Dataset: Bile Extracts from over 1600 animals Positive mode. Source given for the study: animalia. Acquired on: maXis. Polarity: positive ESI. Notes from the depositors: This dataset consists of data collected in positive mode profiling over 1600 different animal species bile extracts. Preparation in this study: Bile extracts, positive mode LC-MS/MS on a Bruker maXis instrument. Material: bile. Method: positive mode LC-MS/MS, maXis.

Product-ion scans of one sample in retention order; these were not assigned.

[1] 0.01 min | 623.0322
masses = np.array([540.0070,623.0320,477.9886,558.0168,475.9950,393.9695,455.9880,415.9695,413.9758,541.0101,331.9531,289.9439,351.9623,457.9869])
heights = np.array([999,934,361,324,253,225,197,170,142,117,116,94,89,71])

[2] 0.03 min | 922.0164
masses = np.array([922.0167,301.1555,301.1343,789.9996,834.0948,302.1418])
heights = np.array([999,160,114,51,49,47])

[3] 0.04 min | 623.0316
masses = np.array([623.0321,540.0046,477.9882,558.0151,393.9705,475.9932,455.9845,413.9744,331.9538,415.9727,541.0090,351.9586,289.9437,457.9864])
heights = np.array([999,988,350,329,232,220,187,132,132,130,128,91,76,70])

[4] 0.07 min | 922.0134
masses = np.array([922.0226,301.1368,411.7985])
heights = np.array([999,247,45])

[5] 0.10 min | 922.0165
masses = np.array([922.0116,301.1356,565.9385,256.9760,432.9718,612.8249,789.9859])
heights = np.array([999,240,51,44,42,42,41])

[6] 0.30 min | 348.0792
masses = np.array([221.0169,104.1142,280.0872,104.0986,222.0268,205.0475,198.9650,138.0644,140.0741,142.9332,203.0481,234.9810,207.9895,95.0588])
heights = np.array([999,197,171,105,92,75,72,69,69,53,52,47,45,45])

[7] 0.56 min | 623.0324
masses = np.array([540.0057,623.0324,477.9879,558.0145,475.9932,393.9680,455.9859,541.0067,415.9712,413.9763,331.9526,351.9583,457.9856,287.9469])
heights = np.array([999,871,421,338,253,237,201,152,142,141,138,98,79,72])

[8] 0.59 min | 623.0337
masses = np.array([623.0336,540.0042,477.9900,558.0186,475.9938,455.9873,393.9697,413.9781,415.9699,331.9553,541.0104,351.9600,289.9415,269.9358])
heights = np.array([999,990,402,355,285,256,212,147,147,142,136,118,84,72])

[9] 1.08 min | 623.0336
masses = np.array([540.0063,623.0306,477.9898,558.0160,475.9911,393.9704,455.9883,413.9778,415.9705,541.0081,331.9533,351.9584,457.9804,289.9442])
heights = np.array([999,850,436,339,271,228,206,141,137,130,112,94,85,76])

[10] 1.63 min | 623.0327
masses = np.array([540.0058,623.0325,477.9890,558.0188,393.9707,475.9912,455.9869,413.9751,415.9711,351.9578,331.9513,541.0043,289.9445,457.9841])
heights = np.array([999,928,413,343,272,270,230,158,156,140,132,110,98,65])

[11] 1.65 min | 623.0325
masses = np.array([540.0054,623.0327,477.9913,558.0142,393.9702,475.9934,455.9894,413.9757,415.9712,331.9543,541.0068,351.9577,478.9905,269.9405])
heights = np.array([999,935,424,348,236,222,210,163,129,122,108,102,71,66])

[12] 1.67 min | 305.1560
masses = np.array([305.1518,200.1114,203.0549,257.1110,218.9968,249.1155,201.1035,166.1029,175.0857,286.9513,135.0789,143.0845,270.1064,97.0979])
heights = np.array([999,103,93,81,71,67,66,65,62,58,57,57,57,55])

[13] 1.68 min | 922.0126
masses = np.array([922.0150,301.1431,694.0767,622.0213,830.9437,193.1268,253.0379,595.0020,698.6233])
heights = np.array([999,128,60,59,57,55,53,52,50])

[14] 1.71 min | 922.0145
masses = np.array([922.0112,301.1345,622.0214,770.4993,678.0093,655.9152,695.9836])
heights = np.array([999,124,55,49,46,45,43])

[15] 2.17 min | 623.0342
masses = np.array([540.0058,623.0295,477.9870,558.0172,475.9946,393.9694,455.9863,413.9752,415.9691,331.9526,541.0092,351.9586,289.9422,457.9841])
heights = np.array([999,862,403,362,269,258,213,165,163,137,104,94,88,63])

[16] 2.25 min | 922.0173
masses = np.array([922.0118,677.9604,301.1384,104.1159,485.1721,303.9080,319.9929,644.0204,207.0688,302.1458])
heights = np.array([999,97,89,73,62,56,55,49,48,48])

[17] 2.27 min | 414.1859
masses = np.array([184.0741,104.1137,184.0250,185.0809,233.0755,389.2627,144.0842,255.0651,124.9894,414.1842,332.2158,405.0841,241.0955,352.1577])
heights = np.array([999,198,150,91,75,74,70,69,65,64,60,56,55,55])

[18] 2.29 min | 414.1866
masses = np.array([184.0715,125.0018,104.1109,186.0772,111.0876,209.0881,211.9862,134.0628,157.0870,175.0972,385.0535,185.0665,313.0556,319.1716])
heights = np.array([999,144,122,67,65,63,62,61,61,59,59,57,56,55])

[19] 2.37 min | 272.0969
masses = np.array([244.0599,245.0603,198.0534,107.0518,224.0845,213.0587,200.0635,246.0611,162.0907,134.0719,198.0317,132.0677,243.0709,177.0451])
heights = np.array([999,128,110,77,73,72,71,71,65,64,64,61,61,60])

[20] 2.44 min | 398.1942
masses = np.array([184.0734,125.0001,104.1107,380.1810,151.9944,232.0363,247.9381,172.0763,227.0526,217.1587,115.9625,272.1107,215.1238,279.2214])
heights = np.array([999,193,162,74,72,65,65,63,62,60,59,58,54,50])

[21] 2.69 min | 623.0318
masses = np.array([540.0048,623.0313,477.9887,558.0189,393.9720,475.9930,455.9861,413.9762,331.9525,415.9710,541.0074,351.9601,457.9861,478.9885])
heights = np.array([999,815,370,320,222,214,204,142,130,129,122,107,57,53])

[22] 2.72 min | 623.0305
masses = np.array([540.0056,623.0330,477.9894,558.0149,393.9697,455.9885,475.9923,415.9713,331.9549,413.9796,541.0064,457.9836,351.9570,289.9432])
heights = np.array([999,896,445,332,240,234,221,155,149,146,140,93,92,78])

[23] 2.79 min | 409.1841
masses = np.array([407.1887,349.1800,350.1887,409.1841,184.0781])
heights = np.array([999,386,69,63,46])

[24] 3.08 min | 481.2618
masses = np.array([481.2617,184.0772,104.1088,299.0652,221.0924,256.0831,238.0908,133.1085,295.0226,349.0577,139.0795,173.1470,479.2097,415.1506])
heights = np.array([999,127,28,25,22,20,20,20,18,18,18,17,17,16])

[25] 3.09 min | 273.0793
masses = np.array([229.0619,175.1125,179.0179,246.0827,177.0409,257.0931,203.0813,133.0641,115.0599,230.0639,175.0107,149.0391,176.0317,135.0815])
heights = np.array([999,318,291,234,229,208,170,161,158,148,135,124,124,100])

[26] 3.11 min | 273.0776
masses = np.array([229.0619,175.1115,257.0906,201.0205,246.0844,230.0655,135.0805,179.0171,197.0249,203.0780,177.0398,195.0489,186.0599,134.0733])
heights = np.array([999,449,416,414,326,324,314,308,303,227,171,162,158,157])

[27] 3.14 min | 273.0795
masses = np.array([229.0609,201.0222,197.0282,246.0850,134.0749,149.0560,203.0804,195.0477,194.0401,147.0827,119.0551,230.0623,135.0812,186.0583])
heights = np.array([999,981,415,413,322,269,269,222,203,196,150,149,146,144])

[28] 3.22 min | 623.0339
masses = np.array([540.0052,623.0314,477.9905,558.0186,393.9712,475.9922,455.9857,415.9752,331.9518,413.9749,541.0015,351.9584,289.9416,457.9848])
heights = np.array([999,937,370,347,240,212,193,171,144,143,110,98,74,60])

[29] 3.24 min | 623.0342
masses = np.array([540.0064,623.0309,477.9894,558.0170,475.9937,393.9705,455.9868,415.9724,413.9753,331.9555,541.0084,289.9455,351.9598,457.9795])
heights = np.array([999,960,405,373,255,225,186,164,158,138,137,84,80,75])

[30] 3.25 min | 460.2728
masses = np.array([197.0452,301.1078,117.0567,183.0312,182.0277,202.0904,184.0703,147.0800,299.0990,287.0916,131.0523,241.0814,117.0192,192.0814])
heights = np.array([999,767,519,106,93,84,79,78,74,68,65,64,53,53])

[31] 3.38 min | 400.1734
masses = np.array([179.0377,259.1525,197.0459,153.0957,203.1323,227.1320,180.0419,147.0813,283.0927,267.1690,184.0750,203.0977,259.1096,189.1186])
heights = np.array([999,427,417,314,273,209,195,151,151,118,115,105,103,99])

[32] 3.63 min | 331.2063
masses = np.array([331.2050,329.1898,204.1025,173.1354,184.0735,191.0605,257.0794,241.0673,158.0694,133.0388,236.1078,226.0885,228.0684,255.1054])
heights = np.array([999,250,153,141,108,106,95,92,88,87,87,86,85,83])

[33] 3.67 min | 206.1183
masses = np.array([133.0301,105.0365,206.1165,134.0312,123.0467,106.0411,179.0461,178.0881,147.0516,132.0475])
heights = np.array([999,429,135,95,48,43,42,40,33,31])

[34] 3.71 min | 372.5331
masses = np.array([271.1225,289.1307,351.0740,369.0857,190.9555,263.0825,203.0603,208.9667,245.0685,253.1108,221.0735,327.0784,217.1353,179.0363])
heights = np.array([999,512,454,263,252,236,190,176,170,167,163,149,146,123])

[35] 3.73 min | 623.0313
masses = np.array([540.0057,623.0335,477.9904,558.0180,393.9710,455.9890,475.9951,413.9783,415.9720,331.9538,541.0113,289.9466,351.9610,353.9563])
heights = np.array([999,877,367,305,226,212,171,146,138,118,105,78,74,73])

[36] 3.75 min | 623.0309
masses = np.array([540.0057,623.0336,477.9887,558.0165,475.9931,393.9706,455.9876,413.9795,415.9695,541.0099,351.9590,331.9559,457.9807,333.9506])
heights = np.array([999,862,367,315,237,225,183,133,128,125,119,115,70,60])

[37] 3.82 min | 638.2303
masses = np.array([633.2272,615.2148,617.2195,616.2184,634.2249,598.2048,597.2125,184.0766,619.2522,635.2305,579.1969,599.2354,615.0905,601.2167])
heights = np.array([999,966,324,273,272,226,191,162,138,113,101,99,92,85])

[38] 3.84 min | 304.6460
masses = np.array([184.0751,240.1004,287.1149,216.9796,247.0838,269.1044,104.1099,190.9621,125.0035,258.0432,228.9795,180.9603,215.0955,185.0738])
heights = np.array([999,324,219,206,202,126,120,120,117,87,82,77,75,75])

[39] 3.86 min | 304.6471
masses = np.array([184.0744,216.9812,104.1095,240.0987,287.1153,215.0982,247.0837,125.0017,269.1059,190.9591,185.0753,228.9805,257.1163,233.1122])
heights = np.array([999,267,200,186,180,152,132,124,111,109,103,96,83,82])

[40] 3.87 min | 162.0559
masses = np.array([162.0574,134.0621,152.0713,152.0265,134.0165,116.0080,97.9950,110.0648,106.0676,110.0546,155.0047,133.0580,111.0512,111.0375])
heights = np.array([999,288,192,172,149,105,104,61,46,43,25,23,21,21])

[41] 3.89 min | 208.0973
masses = np.array([162.0576,134.0644,152.0709,120.0488,163.0630,138.0575,95.0731,106.0681,110.0630])
heights = np.array([999,298,173,78,71,70,40,36,36])

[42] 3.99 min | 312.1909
masses = np.array([194.0608,280.1644,283.0750,212.0718,281.1731,179.0365,195.0661,312.1943,214.0479,262.1533,107.0880,184.0751,283.0294,265.0576])
heights = np.array([999,915,489,285,256,222,210,203,180,173,162,152,139,137])

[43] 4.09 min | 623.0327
masses = np.array([540.0049,623.0319,477.9901,558.0172,393.9689,455.9861,475.9925,413.9749,415.9692,541.0093,331.9528,351.9606,289.9437,353.9556])
heights = np.array([999,983,415,311,228,224,223,156,133,124,109,88,66,57])

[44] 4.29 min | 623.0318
masses = np.array([623.0312,540.0067,477.9897,558.0159,393.9699,475.9942,455.9885,415.9717,413.9758,331.9538,541.0068,351.9608,289.9424,478.9897])
heights = np.array([999,952,344,299,220,194,179,147,140,119,111,74,64,54])

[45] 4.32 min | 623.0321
masses = np.array([540.0059,623.0317,477.9884,558.0172,475.9926,393.9705,455.9890,415.9724,413.9743,541.0079,331.9535,351.9579,457.9803,289.9441])
heights = np.array([999,894,367,335,217,200,187,141,137,119,110,85,71,68])

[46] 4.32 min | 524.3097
masses = np.array([417.3376,399.3217,418.3391,400.3329,145.1041,291.2303,159.1190,383.2888,367.2918,253.1975,147.1205,305.2498,401.3059,184.0820])
heights = np.array([999,622,267,252,133,117,105,96,85,73,72,70,64,61])

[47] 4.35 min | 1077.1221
masses = np.array([417.3347,497.2931,418.3382,985.6711,475.3375,986.6734,498.2952,1007.6530,435.3471,555.2979,550.3408,470.3809,967.6552,987.6794])
heights = np.array([999,463,298,277,213,176,148,140,123,118,109,109,99,92])

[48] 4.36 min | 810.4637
masses = np.array([417.3347,475.3383,418.3392,476.3406,497.2935,470.3838,399.3240,435.3434,555.2914,453.3513,419.3415,400.3275,471.3812,498.2952])
heights = np.array([999,547,326,166,156,122,118,69,65,53,46,42,37,36])

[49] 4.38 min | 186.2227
masses = np.array([186.2230,130.1625,131.1681,128.1465])
heights = np.array([999,303,84,66])

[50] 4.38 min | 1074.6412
masses = np.array([417.3346,497.2915,418.3371,985.6669,986.6713,475.3371,498.2954,1007.6512,550.3390,435.3455,1065.6276,967.6602,470.3815,555.2970])
heights = np.array([999,470,334,323,168,159,155,144,141,129,126,112,112,102])

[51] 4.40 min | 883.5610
masses = np.array([417.3344,333.2409,418.3373,399.3243,297.2203,315.2299,400.3268,334.2430,215.1438,279.2097,419.3387,497.2903,298.2227,435.3470])
heights = np.array([999,399,289,255,183,138,81,79,77,77,45,45,41,33])

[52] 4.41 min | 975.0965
masses = np.array([417.3350,418.3392,497.2922,333.2401,399.3242,435.3444,498.2942,803.6065,453.3538,419.3400,315.2328,436.3465,804.6037,499.2978])
heights = np.array([999,310,288,147,99,94,75,72,62,58,57,40,38,37])

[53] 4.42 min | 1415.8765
masses = np.array([417.3351,497.2932,985.6687,418.3369,986.6703,498.2964,1065.6281,435.3432,967.6574,399.3199,1066.6323,987.6719,905.7117,968.6627])
heights = np.array([999,547,293,260,175,167,133,120,111,74,71,68,67,66])

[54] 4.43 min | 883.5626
masses = np.array([417.3347,333.2406,418.3364,399.3239,297.2220,315.2305,334.2452,279.2108,400.3283,215.1451,497.2908,298.2226,381.3153,316.2327])
heights = np.array([999,447,290,285,208,162,96,92,89,84,46,45,35,34])

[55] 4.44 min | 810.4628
masses = np.array([417.3344,475.3389,418.3370,399.3262,476.3428,497.2907,470.3839,435.3453,555.2932,453.3571,419.3413,400.3275,498.2944,471.3821])
heights = np.array([999,518,337,183,175,157,114,87,85,61,50,48,46,45])

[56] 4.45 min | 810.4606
masses = np.array([417.3345,475.3389,418.3391,399.3236,476.3414,470.3830,497.2907,435.3439,555.3002,453.3560,400.3315,550.3367,457.3232,498.2939])
heights = np.array([999,518,297,164,144,126,118,79,79,68,60,49,41,40])

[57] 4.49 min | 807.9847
masses = np.array([417.3344,475.3375,418.3383,399.3258,470.3829,497.2915,476.3424,435.3452,550.3445,453.3593,555.2958,419.3418,400.3286,471.3848])
heights = np.array([999,365,273,159,155,137,95,89,69,65,58,51,48,38])

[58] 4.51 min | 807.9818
masses = np.array([417.3343,475.3379,418.3387,399.3250,497.2939,470.3818,476.3416,435.3441,547.3890,419.3420,453.3577,550.3380,498.2945,400.3257])
heights = np.array([999,381,314,173,144,121,105,68,59,53,50,49,47,44])

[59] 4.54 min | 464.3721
masses = np.array([464.3745,253.1986,147.1184,159.1174,213.1682,227.1799,185.1331,337.2527,173.1316,145.1008,201.1598,199.1441,171.1224,183.1139])
heights = np.array([999,152,131,113,98,95,94,91,86,74,73,69,68,66])

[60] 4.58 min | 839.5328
masses = np.array([417.3350,399.3238,418.3392,271.2111,400.3334,381.3044,419.3416,497.2832,253.1895,289.2148,399.2669,475.3346,435.3422,418.2763])
heights = np.array([999,375,270,90,80,72,61,57,41,37,37,35,31,30])
